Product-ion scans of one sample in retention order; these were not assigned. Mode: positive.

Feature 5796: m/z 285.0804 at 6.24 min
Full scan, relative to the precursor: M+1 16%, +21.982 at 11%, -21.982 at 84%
51.9164(29);53.0291(29);57.0679(33);60.0455(67);63.0430(33)
66.9458(33);70.0688(33);71.0747(33);81.0361(33);84.0441(33)
95.8577(33);98.0455(33);109.0709(33);110.0742(67);112.0395(33)
118.0489(33);123.8600(33);124.0635(33);130.1264(33);135.0440(33)
136.0961(33);156.0298(100);167.9985(33);170.0540(33);186.0211(33)
187.1133(67);188.1220(33);203.0748(33);209.8454(33);216.8926(33)
219.0921(67);221.9994(33);239.1039(33);267.1107(33);268.1200(33)
280.1892(33)

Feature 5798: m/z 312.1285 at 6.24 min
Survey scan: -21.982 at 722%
58.0659(72);59.0532(8);74.0252(8);84.0441(31);97.0336(8)
98.0246(8);103.0406(8);108.9873(8);110.0727(8);124.0791(8)
130.0495(16);144.0728(8);149.0251(8);152.0374(24);155.0850(8)
156.0807(8);157.0848(16);161.0926(16);162.0644(8);164.9270(8)
169.0987(8);170.0797(8);183.0848(39);191.0439(16);210.0429(8)
215.1122(8);219.0879(16);223.0938(8);225.1430(8);249.0983(16)
255.1006(16);267.0992(100);273.1299(16);294.1126(16);295.0968(16)
312.1264(31)

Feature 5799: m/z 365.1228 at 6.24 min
58.9938(5);76.0227(39);84.0492(7);110.0742(5);116.0163(7)
130.0543(7);133.0475(24);136.1060(2);138.1070(2);142.0540(5)
144.0188(7);145.0613(5);146.1806(2);150.0425(2);156.0842(2)
158.8937(5);162.0269(20);163.1540(2);170.0357(5);171.9912(2)
179.0511(32);181.0652(5);187.0730(7);199.0752(7);201.0232(2)
203.0588(7);218.0656(5);233.0600(5);236.0820(10);245.0690(7)
290.0894(5);291.0909(5);305.1026(5);320.9047(5);347.1158(5)
365.1220(100)

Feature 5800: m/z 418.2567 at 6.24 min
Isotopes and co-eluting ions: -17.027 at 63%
60.0455(5);70.0676(5);72.0817(8);105.0706(5);112.0916(5)
113.0758(5);115.0902(8);116.0147(5);126.1083(5);140.1043(3)
140.9957(3);148.0642(5);157.1254(3);159.0780(3);162.0233(8)
173.1302(5);175.1163(5);179.0492(3);182.0840(3);185.0945(5)
186.8827(3);202.1266(8);209.1050(5);227.1189(48);244.1458(16)
281.1757(8);298.1975(5);314.1906(8);315.2352(8);326.2083(5)
343.2254(5);359.1981(5);361.2279(8);365.1247(13);401.2327(5)
418.2549(100)

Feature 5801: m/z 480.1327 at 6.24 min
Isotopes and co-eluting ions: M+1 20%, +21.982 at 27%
168.0022(3);186.0134(28);297.0483(5);308.1418(3);315.0681(36)
317.2220(3);333.0796(100);418.2606(7);462.1368(3)

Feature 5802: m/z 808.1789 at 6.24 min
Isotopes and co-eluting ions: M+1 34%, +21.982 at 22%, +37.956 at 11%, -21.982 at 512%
65.0698(4);83.0613(4);130.0046(7);173.9745(4);186.0058(7)
222.0810(4);224.8099(4);228.8165(4);250.1019(15);254.9974(4)
312.9314(4);315.0631(11);326.6754(4);333.0796(18);334.8106(4)
347.3305(4);357.2537(4);367.0823(4);370.2205(4);395.3763(4)
406.8089(4);455.7902(4);461.0981(100);462.1912(4);479.1149(7)
523.0977(4);524.8606(4);527.8657(4);541.0629(7);557.1099(7)
559.0854(11);582.8733(4);599.3351(4);655.0937(11);673.1220(7)
808.1766(97)

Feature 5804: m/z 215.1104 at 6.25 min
58.0681(100);70.0182(50);72.0853(50);80.8780(43);82.0538(50)
84.0711(43);96.0656(50);97.0655(50);98.9786(50);112.0782(50)
129.9389(43);134.9901(43);137.9270(43);139.9912(43);140.8739(43)
142.0506(43);142.8776(43);146.8321(43);147.9787(43);148.1720(43)
155.0273(43);158.1010(43);159.0922(43);161.9160(43);163.8801(43)
165.9773(43);166.9836(50);167.8474(43);171.0506(43);171.8032(43)
172.9990(43);173.9930(43);176.9680(43);179.0643(43);180.0737(43)
184.9741(50)

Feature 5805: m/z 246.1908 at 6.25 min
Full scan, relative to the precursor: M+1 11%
84.0840(100);140.0028(5)

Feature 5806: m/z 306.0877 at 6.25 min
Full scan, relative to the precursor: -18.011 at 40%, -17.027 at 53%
43.0469(12);56.9756(12);69.9265(12);73.0082(12);74.0083(36)
76.0411(24);84.0853(60);85.0416(24);86.0073(12);86.9876(12)
92.0222(24);112.0217(24);113.0444(24);124.9997(12);129.1072(12)
130.0543(73);131.0466(76);132.0185(12);140.0078(24);143.0305(12)
149.0371(12);151.0564(24);158.0286(24);160.0135(24);168.0004(24)
177.0390(100);185.0410(12);186.0172(48);187.0249(12);199.0495(12)
202.8786(12);203.1329(12);206.1061(12);243.0469(24);271.1199(24)
288.0775(36)

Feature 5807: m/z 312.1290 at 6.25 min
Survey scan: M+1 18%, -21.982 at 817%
97.0309(6);98.0246(6);110.0757(12);111.0880(3);130.0511(3)
133.0362(3);135.9552(3);144.0728(6);149.0268(3);152.0408(6)
156.0807(6);158.8990(3);162.0805(3);164.9288(3);170.1934(3)
175.1071(3);183.0829(12);184.2294(3);186.0134(3);187.0787(3)
192.0729(3);218.8487(3);219.0858(12);227.0787(3);231.0434(3)
232.0892(3);237.0980(6);243.0578(3);249.0961(3);267.1084(100)
294.1223(9);295.1016(3);295.9206(3);312.1264(12)

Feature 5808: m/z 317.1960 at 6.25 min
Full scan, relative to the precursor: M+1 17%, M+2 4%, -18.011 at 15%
70.0676(11);84.0802(55);86.0660(18);87.0597(11);101.1125(11)
112.0901(7);114.0552(34);115.0902(7);119.0880(7);124.0322(7)
126.0973(7);129.1072(100);130.0927(31);141.1108(7);143.1179(7)
147.1200(18);153.0684(11);163.0750(11);169.1097(7);170.0321(11)
171.0819(7);181.0860(7);186.1342(15);187.1152(15);189.0581(34)
196.0569(7);203.1589(11);204.1396(56);207.0676(11);227.0490(7)
235.0639(46);237.0872(7);253.0755(29);254.0647(11);299.0840(15)
317.1995(15)

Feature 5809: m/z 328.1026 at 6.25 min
60.0608(20);67.0550(20);70.0664(100);70.9622(20);78.9608(20)
84.0505(20);86.0608(40);88.0433(20);110.0757(20);120.0870(20)
127.0665(20);129.1040(40);130.0911(20);137.1606(20);147.0842(20)
150.0580(20);151.0892(20);152.0322(20);156.0824(20);165.0840(20)
166.0932(20);167.0163(20);178.0821(20);180.0681(20);184.0692(20)
185.1041(20);189.0600(20);196.0845(40);198.0791(20);199.1129(20)
201.7951(20);204.1457(20);209.0522(20);264.1354(40);292.1300(40)
310.0641(80)

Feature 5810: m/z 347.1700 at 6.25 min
53.9624(12);55.0571(12);70.0641(24);72.0853(100);84.0467(24)
88.0407(24);94.0392(12);96.0808(12);98.0316(12);110.0595(12)
125.9521(12);127.0887(49);129.1088(12);130.0511(12);133.0313(12)
134.0512(37);141.1075(61);147.0791(12);152.0720(24);156.0702(37)
160.0953(24);166.0551(12);169.1042(24);171.0470(12);172.0594(12)
186.0192(12);186.1342(66);187.1114(12);194.0647(12);197.0381(12)
200.0779(12);201.0531(12);208.0010(24);215.0916(24);233.1244(24)
310.0591(24)

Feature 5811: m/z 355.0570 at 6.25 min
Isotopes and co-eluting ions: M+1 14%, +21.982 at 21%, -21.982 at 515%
70.0676(6);72.0638(3);84.0467(3);86.0960(3);121.9949(3)
127.0887(3);130.0543(6);131.0434(3);151.9663(3);163.0374(3)
164.0078(3);169.1042(3);172.1165(3);180.0077(3);184.0787(3)
190.9604(3);207.9969(100);215.0916(3);221.1040(3);226.0147(6)
247.1060(3);258.1625(6);268.1016(3);271.1430(3);285.8824(3)
290.0966(3);292.1204(3);293.0026(3);294.8434(3);309.0528(3)
309.1936(3);310.0368(3);310.1606(3);319.0569(3);320.0392(3)
337.0283(9)

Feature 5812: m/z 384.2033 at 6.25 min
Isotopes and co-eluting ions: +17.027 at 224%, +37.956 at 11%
70.0711(75);86.0999(50);116.0707(50);126.0657(25);127.0903(50)
144.0643(25);145.8138(25);155.0903(100);156.0386(25);164.1194(25)
170.0540(25);175.1387(25);177.0278(25);184.0806(25);186.0863(25)
192.0300(25);195.0840(50);196.0667(50);204.0814(25);207.9989(50)
209.1010(50);213.0867(50);215.0256(25);216.0944(50);225.1029(25)
230.1279(25);234.0996(50);237.0547(25);241.1379(25);247.0199(25)
251.9812(25);252.1129(25);269.1404(75);270.1234(75);325.0088(50)
367.1766(50)

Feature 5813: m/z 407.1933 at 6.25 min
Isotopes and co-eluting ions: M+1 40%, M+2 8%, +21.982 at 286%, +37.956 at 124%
70.0676(15);73.8899(8);84.0441(38);87.0571(8);110.0816(8)
124.0478(15);126.0594(100);127.0824(8);130.0575(8);133.8674(8)
137.9122(8);138.0591(8);139.1544(8);145.0647(23);148.0642(8)
156.0842(8);157.8661(8);158.1028(8);159.0798(15);170.0522(30)
177.1306(8);186.0805(15);187.0749(38);195.0958(8);199.1248(8)
203.1149(8);204.1035(45);213.1359(8);216.0201(8);221.1020(8)
235.1221(15);244.9854(8);252.1441(8);253.1381(15);269.1381(15)
292.1420(15)

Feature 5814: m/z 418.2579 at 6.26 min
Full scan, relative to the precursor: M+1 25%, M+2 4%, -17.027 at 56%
60.0477(4);72.0841(4);105.0735(4);112.0961(3);113.0802(3)
115.0872(5);129.1024(3);155.0850(3);175.1163(11);182.1011(3)
185.1022(5);187.0787(3);199.1288(3);202.1306(3);209.1091(4)
211.1667(3);226.1394(3);227.1210(65);244.1502(17);281.1757(3)
298.1975(4);314.1956(8);315.2327(4);326.1930(9);343.2306(4)
359.1954(4);361.2386(3);388.2466(8);401.2496(3);418.2520(100)

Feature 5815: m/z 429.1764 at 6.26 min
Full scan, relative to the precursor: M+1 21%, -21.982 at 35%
70.0711(1);76.8743(1);123.0574(8);136.0371(1);141.1259(1)
143.0372(3);167.9858(1);169.1060(3);175.1108(1);181.0557(1)
198.9840(3);209.0583(3);225.0966(3);226.0760(4);227.1210(3)
238.0988(4);243.1060(7);244.1502(3);260.0356(4);269.0942(1)
292.1012(3);309.1294(24);312.1835(1);313.1054(1);314.1856(3)
315.2227(3);325.0721(1);326.1956(1);331.2073(1);340.1263(4)
358.1282(13);384.1921(3);411.1630(5);412.1496(7);418.2578(11)
429.1781(100)

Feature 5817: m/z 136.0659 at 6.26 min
40.0267(4);41.9512(4);44.0522(4);47.9080(4);50.9007(4)
53.0670(4);54.0760(4);54.9653(4);61.9144(4);63.0330(4)
65.0505(9);66.0450(4);67.0297(9);68.0217(4);71.9589(4)
74.9713(4);80.0019(4);81.0436(4);81.9380(4);82.0436(4)
84.0376(4);91.0621(4);92.0276(22);94.0460(9);105.1267(4)
105.9352(4);107.0548(4);109.0136(9);109.9680(4);112.0350(4)
112.1392(4);112.9323(4);113.1295(4);118.0703(4);119.0389(100)
136.0649(24)

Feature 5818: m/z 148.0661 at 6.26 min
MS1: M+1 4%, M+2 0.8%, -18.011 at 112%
41.0404(10);56.0511(30);84.0479(100)

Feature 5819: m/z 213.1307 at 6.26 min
56.0511(18);70.0664(6);84.0466(100)

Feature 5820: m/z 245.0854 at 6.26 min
51.0191(20);56.9671(20);60.0444(20);68.0484(40);70.0664(40)
71.0604(20);72.0817(20);80.0522(60);82.9998(40);84.0492(100)
86.0972(20);88.0420(20);95.0709(20);96.0284(20);99.0611(20)
102.0529(20);102.9736(40);108.0503(20);110.0860(20);113.1056(20)
114.0357(20);116.0768(40);123.0745(20);124.0118(40);126.9667(20)
133.1431(20);134.0528(20);135.1190(20);139.9679(20);142.0338(80)
165.0695(20);167.0780(20);185.0294(20);198.9958(20);202.1585(20)
208.2056(20)

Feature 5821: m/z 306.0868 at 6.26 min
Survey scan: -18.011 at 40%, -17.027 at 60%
74.0046(10);74.9689(10);76.0460(10);83.0613(10);84.0466(21)
85.0429(42);92.0195(21);110.0639(21);112.0454(21);128.0395(10)
130.0510(68);131.0482(42);131.9458(10);133.0361(10);140.0028(10)
142.0305(10);149.0422(10);156.0771(10);158.0321(21);160.0152(21)
161.9445(10);164.0239(10);165.1508(10);169.0128(10);170.9366(10)
177.0389(100);185.0447(10);186.0287(42);189.2261(10);214.0293(10)
215.0564(10);227.1061(10);231.0454(10);240.0806(10);240.9349(10)
243.0599(21)

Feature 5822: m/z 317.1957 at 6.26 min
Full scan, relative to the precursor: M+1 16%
44.0513(22);46.0652(11);70.0699(11);75.0602(11);84.0814(98)
86.0607(43);101.1082(11);114.0597(91);116.0768(11);124.0274(11)
126.0957(11);129.1055(97);130.0895(77);139.0947(11);141.1041(16)
147.1200(100);153.0719(16);163.0750(11);168.0805(11);169.1042(11)
170.0357(16);171.0873(11);177.0371(11);186.1284(40);187.1190(11)
189.0599(62);191.0749(16);203.1568(22);204.1436(71);207.0594(11)
213.0927(11);235.0617(33);238.0966(11);253.0799(16);254.0646(11)
255.1140(11)

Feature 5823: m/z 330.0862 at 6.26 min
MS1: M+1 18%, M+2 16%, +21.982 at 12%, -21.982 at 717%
40.9639(4);96.0821(4);98.0246(10);98.9898(4);129.1039(6)
144.0120(6);151.0546(8);152.0390(36);161.0729(6);167.0526(6)
176.0250(4);183.0238(4);184.0081(21);186.1226(4);191.0516(6)
201.0351(89);203.0507(4);205.0643(8);210.0245(6);211.0584(4)
217.0664(8);221.0747(4);228.0411(6);237.0395(17);239.0756(6)
255.0512(18);256.0329(12);267.0532(17);273.0578(21);278.0829(17)
279.0610(10);285.0679(98);296.0946(6);312.0742(56);313.0581(58)
330.0854(100)

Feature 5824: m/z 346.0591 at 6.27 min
57.0721(26);70.0676(26);98.9870(100);139.0483(13);140.0809(13)
144.1014(13);151.0391(13);152.0338(26);155.0867(26);157.1006(13)
167.0272(13);168.0714(13);170.0998(26);173.0100(26);176.9903(13)
181.0348(26);183.0181(26);184.0100(13);191.0497(26);193.1475(13)
198.0988(13);199.9744(26);201.0411(26);205.0643(26);207.0028(13)
209.1029(13);214.0909(13);217.0022(26);217.1306(13);237.0460(26)
245.1195(26);285.0703(26);301.0338(40);312.0717(40);313.0630(26)
330.0777(40)

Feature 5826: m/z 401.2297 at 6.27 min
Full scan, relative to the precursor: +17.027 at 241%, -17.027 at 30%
50.0063(9);70.0711(14);85.0300(14);112.0975(9);115.0901(9)
116.0752(57);127.0412(5);130.0542(9);136.0682(5);136.9319(9)
140.0926(5);145.0528(9);154.0523(5);158.0992(5);163.0624(5)
172.0722(5);176.0642(5);184.0634(5);185.1709(5);186.0133(5)
186.8385(5);189.8201(5);192.9620(5);196.0667(5);199.1089(5)
207.1242(5);208.0901(5);255.1589(14);258.1692(23);286.1557(27)
304.1801(30);307.1483(9);340.0303(9);342.1846(18);383.2175(9)
401.2354(100)

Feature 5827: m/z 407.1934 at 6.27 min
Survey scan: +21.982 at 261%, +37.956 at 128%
70.0699(41);84.0466(31);87.0636(20);88.0538(20);110.0771(20)
124.0431(20);126.0578(100);130.0542(20);130.8279(10);133.0377(10)
138.0706(10);143.8451(10);145.0680(10);146.0175(10);148.0710(10)
150.0545(10);156.0771(10);158.0974(10);159.0726(10);164.0203(10)
167.1035(10);169.0950(10);170.0595(31);178.1045(10);181.0594(10)
186.0881(20);187.0767(65);189.8588(10);195.1213(10);204.1034(90)
235.1285(20);252.0994(20);253.1358(20);292.1539(20);310.1654(20)
401.2354(31)

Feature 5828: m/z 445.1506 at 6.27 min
41.0620(6);84.0466(11);125.0044(6);126.0610(17);129.1071(11)
130.1087(6);151.1099(6);155.0867(6);161.1746(6);173.2189(6)
200.1513(11);201.1308(6);203.1548(6);204.0994(6);207.9664(6)
214.2534(6);218.1278(6);225.0290(6);227.1189(6);240.1067(11)
241.0462(6);254.7954(6);258.9217(6);263.1426(6);265.0977(6)
267.0830(6);270.1233(6);283.1775(6);291.1627(6);314.6740(6)
325.1049(11);330.0879(6);332.2260(11);341.0183(6);428.2729(11)
445.1446(100)

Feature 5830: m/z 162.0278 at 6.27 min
41.0395(5);43.0183(44);45.0588(5);57.0339(13);58.0670(11)
58.9970(5);60.0847(100);85.0300(76);102.0955(45);103.0435(41)

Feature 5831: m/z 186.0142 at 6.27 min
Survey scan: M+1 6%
43.0257(25);44.0475(25);47.0375(21);48.9918(21);52.0674(25)
53.9975(21);56.9639(50);60.0836(50);67.9811(75);70.0676(50)
72.0459(25);72.9193(25);77.0407(25);81.0474(25);83.0575(25)
85.0248(25);86.0790(25);93.0510(25);96.0146(50);101.0206(25)
102.0955(25);103.0449(25);106.0379(25);121.9949(100);127.0063(50)
134.1781(50);140.0094(100);140.1342(21);140.8988(25);141.0791(25)
142.8977(21);143.8468(25);144.0559(21);145.0071(25);163.9682(25)
171.1811(25)

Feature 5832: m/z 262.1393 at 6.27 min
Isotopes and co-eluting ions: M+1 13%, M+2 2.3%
60.0825(8);85.0312(100);101.0291(4);103.0406(5);144.1048(3)
184.9759(5);262.1405(3)

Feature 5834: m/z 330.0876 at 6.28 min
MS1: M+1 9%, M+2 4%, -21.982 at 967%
58.9970(18);76.0252(100);84.0466(38);86.9928(4);98.0232(6)
116.0192(23);130.0542(23);142.0372(10);144.0154(28);151.0512(4)
152.0356(14);162.0286(46);167.0435(4);170.0302(5);179.0511(12)
184.0081(6);187.0594(4);201.0371(51);203.0487(3);205.0643(4)
215.0544(4);233.0685(6);237.0395(9);239.0756(4);251.0740(4)
255.0489(8);256.0284(7);273.0647(7);278.0806(8);279.0657(4)
285.0584(39);312.0717(20);313.0581(26);330.0854(52)

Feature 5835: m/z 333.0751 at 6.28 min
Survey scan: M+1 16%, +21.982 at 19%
98.0218(8);101.0178(6);108.0474(6);121.9995(6);136.0666(14)
140.0028(18);140.9923(6);152.0408(6);167.0508(6);168.0003(20)
176.0213(6);184.0081(6);186.0114(100);201.0371(11);203.0567(6)
204.0211(6);216.0365(8);230.1320(6);237.0438(6);251.0740(6)
255.0534(6);267.0394(6);273.0531(6);285.0560(27);288.0703(6)
302.0539(6);312.0791(14);313.0680(8);315.0729(6);320.0667(6)
330.0879(34)

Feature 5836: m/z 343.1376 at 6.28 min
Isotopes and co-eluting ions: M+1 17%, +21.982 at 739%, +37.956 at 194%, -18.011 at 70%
61.0296(33);70.0664(67);73.0322(33);85.0325(100);91.0380(67)
97.0295(67);98.0663(33);110.0771(33);117.0570(33);121.9918(67)
123.9883(33);127.0950(67);128.0760(33);129.1087(33);133.0783(33)
136.0682(33);140.0094(33);145.0612(67);163.0714(33);172.9453(67)
173.8614(33);184.9797(33);186.0153(100);200.1633(67);211.1339(33)
240.2483(67);256.1454(33);261.7584(33);264.8758(33);274.8815(33)
284.0011(33);287.0598(33);287.9247(33);298.1877(33);318.2315(33)
325.0770(33)

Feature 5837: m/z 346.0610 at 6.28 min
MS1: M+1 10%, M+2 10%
70.0676(25);98.9884(63);124.0118(13);127.0221(25);139.0085(13)
142.1678(13);149.9220(13);152.9745(13);155.9823(13);157.9614(13)
164.0203(13);165.0406(13);167.0163(38);173.0100(100);181.0348(50)
183.0219(38);193.0420(38);197.0735(13);199.0474(13);199.9824(50)
204.0452(25);211.7613(13);214.0909(13);217.0084(38);225.0332(25)
227.0320(50);238.0597(25);239.0278(25);253.0017(25);271.0110(25)
282.0482(25);283.0262(25);284.0508(25);302.0661(25);312.0568(25)
328.0433(25)

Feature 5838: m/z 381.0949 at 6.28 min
58.9873(50);70.0688(50);74.0784(50);76.0264(50);77.0950(50)
110.0771(50);113.9772(50);116.0192(100);141.1091(50);156.0806(50)
163.0229(50);168.0149(50);168.9945(50);179.0078(50);179.9775(50)
181.0292(100);187.8464(50);193.0049(50);195.9998(100);199.9665(50)
202.0167(50);204.1476(50);210.0327(50);213.1276(50);214.0107(50)
233.9856(50);239.0300(50);249.0738(50);250.0529(50);252.0012(50)
252.9949(50);264.0942(100);264.9948(50);271.0041(50);283.0120(100)
291.0907(100)

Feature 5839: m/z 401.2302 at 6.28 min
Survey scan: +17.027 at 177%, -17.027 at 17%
49.0204(6);70.0676(30);110.0756(12);112.0871(18);115.0947(12)
115.9178(6);116.0737(49);130.0574(24);133.0102(6);140.0843(12)
148.0659(6);150.0820(6);152.0685(6);156.0841(12);157.1130(12)
158.0992(18);171.0855(12);183.9929(6);213.1255(6);220.1959(6)
226.1266(12);226.8478(6);227.1231(6);237.9990(6);239.0408(6)
240.1306(6);251.1207(18);255.1589(30);258.1624(12);272.1806(12)
286.1581(24);304.1679(30);342.1820(18);353.2036(12);383.2175(24)
401.2297(100)

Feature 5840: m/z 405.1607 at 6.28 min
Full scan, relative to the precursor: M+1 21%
58.9970(4);60.0466(4);70.0676(100);76.0252(11);115.0901(6)
116.0752(6);130.0622(4);158.0957(4);162.0268(22);170.0265(4)
175.1200(4);179.0586(35);202.1265(4);213.0948(6);215.0502(4)
227.1083(27);233.0664(32);245.0689(6);259.1479(4);286.1604(6)
290.0869(6);291.0716(4);303.0733(4);308.1046(39);312.1089(4)
330.1211(17);359.1527(4);387.2004(4);401.2241(6);405.1607(26)

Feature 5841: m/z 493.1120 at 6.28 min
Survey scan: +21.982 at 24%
217.0064(4);302.0734(5);312.0667(4);328.0408(5);346.0482(100)
364.0673(4);405.1635(4)

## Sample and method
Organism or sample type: Homo sapiens
MS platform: ABI Sciex 6600 TripleTOF
This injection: genotype: YEATS4 knockdown; strain: MCF-7; material: breast cancer cells; chromatography: Reversed phase; ACQUITY UPLC BEH Amide (100 x 2.1mm,1.7um); sample source: MCF-7 cell
Study: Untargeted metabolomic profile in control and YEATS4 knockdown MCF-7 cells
